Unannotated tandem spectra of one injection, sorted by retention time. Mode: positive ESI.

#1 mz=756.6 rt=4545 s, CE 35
m/e | intensity
---: | ---:
265.1 | 3
367.0 | 3
397.6 | 4
411.0 | 5
411.7 | 13
441.0 | 10
457.1 | 5
476.3 | 2
478.3 | 35
496.2 | 59
500.2 | 100
500.8 | 9
503.7 | 21
504.4 | 4
518.2 | 14
525.2 | 3
566.4 | 9
573.3 | 42
615.3 | 14
615.9 | 2
690.5 | 2
720.9 | 30
738.1 | 7
747.7 | 8

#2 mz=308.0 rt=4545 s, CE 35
m/e | intensity
---: | ---:
163.9 | 1
174.9 | 3
179.9 | 1
201.9 | 14
208.0 | 3
208.9 | 4
243.9 | 52
245.0 | 8
248.2 | 1
265.8 | 38
272.9 | 1
279.9 | 91
281.0 | 2
290.1 | 6
307.9 | 100

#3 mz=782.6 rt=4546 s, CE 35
m/e | intensity
---: | ---:
443.0 | 3
493.3 | 10
496.3 | 3
500.9 | 12
502.3 | 100
520.3 | 68
641.5 | 9
695.2 | 7
708.0 | 3
723.8 | 6
728.3 | 2

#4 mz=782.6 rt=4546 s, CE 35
m/e | intensity
---: | ---:
244.7 | 18
267.1 | 6
381.0 | 20
437.2 | 7
445.7 | 5
497.8 | 44
499.9 | 32
502.6 | 100
503.4 | 49
520.4 | 56
521.2 | 77
564.7 | 5
600.6 | 4
609.2 | 7

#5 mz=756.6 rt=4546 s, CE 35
m/e | intensity
---: | ---:
407.1 | 13
419.0 | 5
437.3 | 8
444.3 | 3
449.2 | 5
453.3 | 12
458.4 | 5
475.4 | 12
478.3 | 79
487.6 | 5
496.2 | 70
500.2 | 100
500.9 | 2
511.3 | 3
518.1 | 19
524.1 | 13
543.6 | 9
555.9 | 17
570.6 | 9
573.4 | 14
615.4 | 12
616.0 | 9
619.5 | 5
628.4 | 41
653.0 | 11
657.4 | 8
697.5 | 9
710.0 | 5
720.1 | 20
725.3 | 9
737.9 | 7
738.5 | 21

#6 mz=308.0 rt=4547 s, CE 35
m/e | intensity
---: | ---:
174.9 | 2
179.9 | 1
201.9 | 12
208.0 | 3
209.0 | 3
222.9 | 2
239.9 | 1
243.9 | 51
245.0 | 7
265.8 | 35
279.8 | 82
281.0 | 2
290.1 | 7
307.9 | 100

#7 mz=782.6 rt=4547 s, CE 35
m/e | intensity
---: | ---:
268.2 | 4
271.0 | 16
502.2 | 100
520.2 | 98
635.5 | 3
686.9 | 19

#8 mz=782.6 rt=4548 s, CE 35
m/e | intensity
---: | ---:
320.3 | 5
479.2 | 14
502.5 | 100
503.3 | 27
520.2 | 47
521.4 | 22
565.4 | 2
600.3 | 19
609.3 | 10
613.7 | 5
681.2 | 3
723.3 | 13
742.8 | 17
751.5 | 14
765.0 | 18
774.6 | 7

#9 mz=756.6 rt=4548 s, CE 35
m/e | intensity
---: | ---:
243.0 | 6
378.5 | 7
380.2 | 5
415.3 | 5
436.7 | 3
442.3 | 5
449.1 | 14
477.8 | 8
478.5 | 50
479.1 | 5
482.2 | 9
485.3 | 4
496.4 | 59
500.0 | 100
500.7 | 3
518.1 | 26
528.2 | 3
541.3 | 9
573.7 | 19
586.2 | 5
588.8 | 5
601.5 | 5
615.6 | 33
666.4 | 7
668.7 | 13
681.5 | 8
685.4 | 12
693.0 | 8
696.5 | 3
702.7 | 9
738.8 | 5
740.1 | 6

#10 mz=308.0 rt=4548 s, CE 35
m/e | intensity
---: | ---:
174.9 | 2
179.8 | 2
201.8 | 12
207.9 | 2
208.9 | 4
237.8 | 1
243.9 | 50
244.9 | 5
265.8 | 37
267.0 | 1
279.9 | 85
281.1 | 1
290.0 | 6
290.9 | 1
307.9 | 100

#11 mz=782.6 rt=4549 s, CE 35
m/e | intensity
---: | ---:
344.2 | 7
354.1 | 3
502.2 | 100
520.3 | 91
528.1 | 6
541.5 | 5
546.5 | 6
599.3 | 1
698.9 | 2
718.8 | 3
723.3 | 2
736.5 | 6
744.1 | 3
763.6 | 2
765.0 | 17

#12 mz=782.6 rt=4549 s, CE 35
m/e | intensity
---: | ---:
265.1 | 10
365.4 | 9
377.3 | 23
472.5 | 11
502.3 | 100
503.2 | 79
520.1 | 46
521.4 | 77
559.9 | 5
571.2 | 13
694.5 | 7

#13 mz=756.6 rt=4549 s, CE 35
m/e | intensity
---: | ---:
301.3 | 4
308.6 | 19
467.2 | 11
469.4 | 13
478.2 | 48
496.0 | 65
496.6 | 14
500.4 | 100
518.3 | 35
521.3 | 11
573.7 | 26
615.6 | 36
646.3 | 19

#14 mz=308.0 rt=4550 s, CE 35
m/e | intensity
---: | ---:
105.9 | 1
174.9 | 3
180.0 | 1
201.9 | 14
208.0 | 4
209.1 | 4
222.9 | 1
243.9 | 48
244.9 | 7
265.8 | 35
266.9 | 1
279.8 | 84
280.7 | 1
290.1 | 5
290.8 | 1
307.9 | 100

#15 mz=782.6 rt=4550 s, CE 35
m/e | intensity
---: | ---:
456.2 | 8
502.3 | 100
520.2 | 44
520.9 | 2
599.4 | 13
703.6 | 3
705.4 | 1
764.7 | 1

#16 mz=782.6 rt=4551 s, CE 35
m/e | intensity
---: | ---:
502.3 | 81
503.5 | 23
507.5 | 2
508.3 | 9
520.3 | 29
521.1 | 100
599.6 | 13
600.7 | 7
644.3 | 3
695.3 | 6
739.1 | 7
765.4 | 5

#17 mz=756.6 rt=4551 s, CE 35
m/e | intensity
---: | ---:
375.9 | 3
449.2 | 2
459.6 | 2
478.4 | 21
496.4 | 64
500.3 | 100
518.6 | 6
532.7 | 4
549.4 | 14
573.7 | 10
601.2 | 4
615.6 | 16
652.9 | 7
666.8 | 2
686.5 | 9
697.3 | 2
729.0 | 3
739.3 | 17

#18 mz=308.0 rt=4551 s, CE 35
m/e | intensity
---: | ---:
175.0 | 3
179.9 | 1
201.9 | 14
208.0 | 4
209.0 | 5
244.0 | 52
244.9 | 8
265.9 | 39
279.9 | 90
281.0 | 3
290.0 | 5
308.0 | 100

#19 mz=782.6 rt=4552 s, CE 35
m/e | intensity
---: | ---:
328.7 | 10
336.8 | 2
363.1 | 5
371.4 | 2
406.1 | 1
446.1 | 3
502.3 | 100
520.1 | 47
520.8 | 2
563.4 | 3
599.7 | 9
655.1 | 5
694.4 | 10
720.8 | 3
730.4 | 5
746.4 | 3
750.9 | 4
760.2 | 8
765.1 | 2

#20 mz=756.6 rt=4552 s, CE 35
m/e | intensity
---: | ---:
214.8 | 10
308.7 | 5
325.6 | 4
336.1 | 2
373.1 | 3
420.3 | 3
435.5 | 1
453.0 | 6
459.2 | 12
462.5 | 10
478.4 | 18
496.3 | 100
500.3 | 77
502.2 | 5
503.5 | 4
515.5 | 5
518.3 | 23
536.9 | 5
573.5 | 22
587.2 | 4
615.3 | 9
690.9 | 3
695.4 | 3
697.5 | 1
709.9 | 5
738.2 | 11
738.8 | 16

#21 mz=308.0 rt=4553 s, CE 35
m/e | intensity
---: | ---:
164.1 | 1
174.8 | 2
179.9 | 1
201.9 | 11
208.0 | 4
208.9 | 4
222.7 | 1
243.9 | 49
245.0 | 6
265.8 | 40
266.9 | 1
271.9 | 1
279.9 | 83
281.0 | 3
290.0 | 7
291.0 | 1
307.9 | 100

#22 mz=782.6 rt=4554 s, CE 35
m/e | intensity
---: | ---:
283.9 | 3
287.0 | 2
443.1 | 2
452.2 | 2
502.3 | 100
503.0 | 1
520.3 | 40
599.3 | 2
651.5 | 2
652.3 | 2

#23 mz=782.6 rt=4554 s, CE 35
m/e | intensity
---: | ---:
379.5 | 9
394.4 | 15
413.3 | 23
421.4 | 7
446.3 | 11
502.2 | 11
503.5 | 100
511.6 | 16
520.4 | 56
521.3 | 26
570.6 | 14
599.8 | 6
600.6 | 11
721.9 | 9
751.5 | 4
752.3 | 17
765.3 | 2

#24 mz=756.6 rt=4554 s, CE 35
m/e | intensity
---: | ---:
333.2 | 5
337.3 | 5
416.1 | 6
422.0 | 3
450.9 | 2
477.7 | 23
478.4 | 31
481.1 | 5
496.3 | 70
500.5 | 100
507.6 | 5
518.1 | 40
518.7 | 1
561.7 | 8
573.3 | 8
582.2 | 4
615.7 | 29
703.3 | 5
710.5 | 8
721.5 | 2
738.2 | 8

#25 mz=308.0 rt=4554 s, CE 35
m/e | intensity
---: | ---:
174.9 | 2
201.9 | 12
207.9 | 3
208.9 | 4
215.9 | 1
237.9 | 1
243.9 | 48
245.0 | 6
265.9 | 39
267.0 | 1
279.9 | 81
280.9 | 3
290.0 | 6
291.0 | 1
307.9 | 100

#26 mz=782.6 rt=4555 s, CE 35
m/e | intensity
---: | ---:
379.3 | 5
389.0 | 7
484.4 | 2
502.3 | 100
519.6 | 16
520.6 | 41
599.4 | 8
686.9 | 5
722.2 | 12
729.7 | 12

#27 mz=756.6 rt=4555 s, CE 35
m/e | intensity
---: | ---:
289.2 | 3
327.1 | 4
429.1 | 14
464.2 | 12
478.1 | 20
491.3 | 7
496.2 | 100
500.3 | 83
502.8 | 7
518.5 | 9
573.4 | 4
609.6 | 6
615.6 | 37
683.7 | 14
720.4 | 24
737.5 | 9
738.2 | 8

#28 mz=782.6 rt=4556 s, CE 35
m/e | intensity
---: | ---:
283.0 | 6
447.0 | 6
497.3 | 15
500.2 | 22
502.3 | 100
503.4 | 99
519.9 | 25
520.5 | 13
521.3 | 60
600.3 | 8
723.9 | 11
774.9 | 21

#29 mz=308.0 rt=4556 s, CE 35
m/e | intensity
---: | ---:
174.8 | 2
179.9 | 1
201.9 | 14
207.8 | 5
209.0 | 5
222.9 | 2
243.9 | 60
245.0 | 8
265.8 | 42
279.9 | 91
281.0 | 2
290.1 | 8
307.9 | 100

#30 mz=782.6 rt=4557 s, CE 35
m/e | intensity
---: | ---:
281.2 | 6
407.7 | 9
443.5 | 4
500.2 | 8
502.3 | 100
520.4 | 60
599.6 | 7
601.6 | 9
623.3 | 5
764.4 | 4

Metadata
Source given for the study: Solanum lycopersicum
Mass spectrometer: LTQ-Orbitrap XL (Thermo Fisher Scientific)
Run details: organism: Solanum lycopersicum; tissue: fruit; dev stage: stage 4 fruit; isolate: KTP001
Study: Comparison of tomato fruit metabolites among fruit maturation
